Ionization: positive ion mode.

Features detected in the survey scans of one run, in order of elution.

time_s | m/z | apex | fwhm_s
789 | 283.255 | 1.5e1 | 13
789 | 293.876 | 1.4e1 | 17
789 | 468.382 | 7.1e0 | 6
790 | 114.014 | 5.1e0 | 10
791 | 149.933 | 2.2e1 | 20
791 | 113.016 | 1.4e1 | 14
791 | 156.993 | 1.1e1 | 7
791 | 570.445 | 9.1e0 | 7
793 | 100.958 | 2.6e1 | 22
793 | 223.983 | 2.1e1 | 15
793 | 244.879 | 1.4e1 | 11
793 | 283.263 | 1.2e1 | 6
794 | 137.962 | 1.9e1 | 7
794 | 128.032 | 1.5e1 | 6
794 | 181.921 | 1.4e1 | 13
794 | 133.933 | 1.4e1 | 13
794 | 118.965 | 5.1e0 | 18
796 | 153.127 | 1.6e1 | 15
796 | 102.092 | 1.3e1 | 14
796 | 254.850 | 1.0e1 | 9
796 | 246.875 | 8.1e0 | 16
796 | 108.907 | 7.1e0 | 14
797 | 746.561 | 1.4e1 | 14
797 | 100.242 | 1.1e1 | 10
797 | 110.018 | 8.1e0 | 9
797 | 109.508 | 5.1e0 | 12
798 | 223.988 | 1.9e1 | 4
798 | 391.281 | 1.8e1 | 12
798 | 658.501 | 1.6e1 | 11
799 | 102.125 | 7.1e0 | 8
799 | 528.409 | 7.1e0 | 10
800 | 702.540 | 2.2e1 | 12
800 | 297.081 | 1.7e1 | 8
800 | 172.984 | 1.5e1 | 7
800 | 109.970 | 8.2e0 | 7
800 | 247.877 | 8.1e0 | 13
800 | 106.911 | 6.6e0 | 10
802 | 142.991 | 2.5e1 | 29
802 | 137.962 | 2.0e1 | 17
802 | 189.929 | 1.0e1 | 9
802 | 111.970 | 8.1e0 | 11
803 | 149.023 | 1.6e1 | 20
803 | 161.966 | 9.1e0 | 7
803 | 179.065 | 7.1e0 | 14
804 | 113.013 | 1.8e1 | 14
804 | 101.229 | 8.2e0 | 11
804 | 715.184 | 7.1e0 | 16
805 | 119.955 | 1.8e1 | 11
805 | 102.963 | 8.1e0 | 20
805 | 747.562 | 7.1e0 | 14
806 | 112.515 | 2.7e1 | 16
806 | 223.990 | 2.4e1 | 16
806 | 702.526 | 1.6e1 | 14
806 | 291.884 | 1.6e1 | 10
806 | 156.983 | 1.1e1 | 7
806 | 282.216 | 6.8e0 | 10
806 | 263.899 | 5.1e0 | 9
807 | 245.879 | 2.2e1 | 11
807 | 570.450 | 1.6e1 | 9
807 | 281.042 | 1.5e1 | 10
807 | 185.922 | 1.4e1 | 20
808 | 114.961 | 1.6e1 | 10
808 | 103.960 | 1.4e1 | 26
808 | 156.990 | 1.2e1 | 8
808 | 181.926 | 9.1e0 | 8
809 | 141.983 | 2.1e1 | 10
809 | 834.611 | 1.2e1 | 12
809 | 659.498 | 1.1e1 | 9
809 | 380.337 | 5.1e0 | 9
810 | 391.283 | 2.4e1 | 9
810 | 367.369 | 1.4e1 | 15
810 | 153.962 | 9.1e0 | 13
811 | 111.118 | 1.1e1 | 13
811 | 109.514 | 1.1e1 | 7
812 | 158.961 | 1.6e1 | 17
812 | 183.963 | 1.2e1 | 12
813 | 184.925 | 1.6e1 | 20
813 | 124.961 | 8.1e0 | 7
814 | 487.284 | 1.7e1 | 14
814 | 703.522 | 1.2e1 | 9
814 | 106.904 | 1.1e1 | 9
814 | 482.398 | 9.1e0 | 13
814 | 133.929 | 8.1e0 | 9
814 | 215.888 | 4.1e0 | 8
815 | 135.971 | 2.3e1 | 13
815 | 183.958 | 1.5e1 | 38
815 | 313.907 | 1.4e1 | 10
815 | 128.030 | 1.1e1 | 6
815 | 199.177 | 6.1e0 | 11
816 | 487.293 | 1.6e1 | 6
816 | 391.814 | 7.1e0 | 5
817 | 100.958 | 2.3e1 | 14
817 | 484.377 | 1.0e1 | 10
818 | 102.505 | 1.9e1 | 9
818 | 703.535 | 1.9e1 | 9
818 | 146.955 | 1.0e1 | 6
819 | 282.276 | 2.7e1 | 20
819 | 241.879 | 1.9e1 | 16
819 | 454.367 | 7.9e0 | 5
820 | 281.052 | 1.3e1 | 14
821 | 267.268 | 8.1e0 | 8
822 | 149.024 | 1.3e1 | 6
822 | 335.280 | 6.1e0 | 10
822 | 848.607 | 5.1e0 | 7
823 | 154.969 | 1.3e1 | 7
823 | 715.196 | 1.1e1 | 8
823 | 597.467 | 6.1e0 | 8
824 | 133.928 | 1.0e1 | 11
824 | 274.900 | 8.1e0 | 14
824 | 108.909 | 8.0e0 | 7
824 | 371.303 | 6.1e0 | 6
825 | 834.601 | 2.6e1 | 8
825 | 111.519 | 2.2e1 | 7
826 | 147.933 | 2.9e1 | 6
826 | 108.514 | 1.9e1 | 14
827 | 142.992 | 2.9e1 | 17
827 | 556.432 | 2.0e1 | 5
827 | 135.968 | 1.7e1 | 31
827 | 392.289 | 7.1e0 | 6
829 | 124.963 | 1.0e1 | 9
829 | 102.129 | 8.4e0 | 5
829 | 394.343 | 8.2e0 | 8
830 | 100.960 | 2.7e1 | 8
830 | 149.020 | 1.3e1 | 5
830 | 338.342 | 1.2e1 | 6
830 | 804.578 | 1.1e1 | 11
830 | 236.168 | 5.8e0 | 8
831 | 282.273 | 1.8e1 | 5
831 | 291.887 | 1.7e1 | 22
831 | 102.084 | 8.1e0 | 7
832 | 102.505 | 1.8e1 | 36
832 | 297.082 | 1.7e1 | 13
832 | 496.416 | 1.5e1 | 6
832 | 468.389 | 1.4e1 | 10
832 | 295.881 | 7.1e0 | 10
833 | 716.547 | 2.1e1 | 10
833 | 223.991 | 2.1e1 | 12
833 | 241.882 | 1.8e1 | 14
833 | 760.568 | 1.6e1 | 8
834 | 341.358 | 2.3e1 | 12
834 | 156.988 | 9.1e0 | 12
835 | 408.360 | 1.9e1 | 12
835 | 685.505 | 1.8e1 | 15
835 | 528.407 | 1.6e1 | 23
836 | 111.519 | 2.2e1 | 8
836 | 438.378 | 1.6e1 | 15
836 | 113.015 | 1.5e1 | 9
836 | 707.498 | 1.2e1 | 7
837 | 642.490 | 1.3e1 | 9
837 | 172.985 | 1.1e1 | 6
837 | 106.906 | 9.1e0 | 7
837 | 109.511 | 7.7e0 | 15
837 | 100.360 | 6.1e0 | 10
838 | 103.958 | 1.1e1 | 11
838 | 158.961 | 1.1e1 | 9
838 | 102.126 | 6.1e0 | 14
839 | 250.864 | 2.1e1 | 8
839 | 408.368 | 1.5e1 | 12
839 | 135.926 | 1.1e1 | 7
840 | 597.452 | 2.5e1 | 9
840 | 313.907 | 1.7e1 | 8
840 | 137.962 | 1.2e1 | 8
840 | 267.267 | 7.1e0 | 7
841 | 281.046 | 1.4e1 | 14
841 | 154.965 | 1.1e1 | 17
841 | 410.343 | 7.1e0 | 6
842 | 100.956 | 2.4e1 | 32
842 | 291.884 | 1.9e1 | 10
842 | 102.089 | 1.7e1 | 7
842 | 487.338 | 1.0e1 | 7
843 | 141.960 | 2.4e1 | 6
843 | 641.481 | 2.1e1 | 6
843 | 391.283 | 2.0e1 | 9
843 | 106.903 | 1.0e1 | 24
843 | 298.084 | 1.0e1 | 8
843 | 124.961 | 7.1e0 | 8
844 | 128.030 | 1.4e1 | 24
844 | 172.987 | 8.1e0 | 9
845 | 223.986 | 2.9e1 | 50
845 | 252.857 | 1.6e1 | 30
845 | 187.922 | 1.5e1 | 11
846 | 463.125 | 2.9e1 | 7
846 | 149.026 | 1.6e1 | 8
846 | 185.922 | 1.1e1 | 19
847 | 540.442 | 1.8e1 | 19
847 | 328.278 | 8.1e0 | 8
848 | 465.380 | 1.8e1 | 6
848 | 153.128 | 1.2e1 | 8
849 | 438.375 | 3.0e1 | 7
849 | 496.417 | 2.7e1 | 12
849 | 747.561 | 2.3e1 | 8
849 | 137.961 | 1.4e1 | 10
849 | 103.961 | 1.3e1 | 28
849 | 791.578 | 1.3e1 | 8
849 | 133.931 | 1.1e1 | 26
849 | 100.445 | 1.0e1 | 8
849 | 171.147 | 1.0e1 | 8
849 | 101.100 | 7.9e0 | 6
849 | 508.191 | 6.1e0 | 9
850 | 438.369 | 2.6e1 | 14
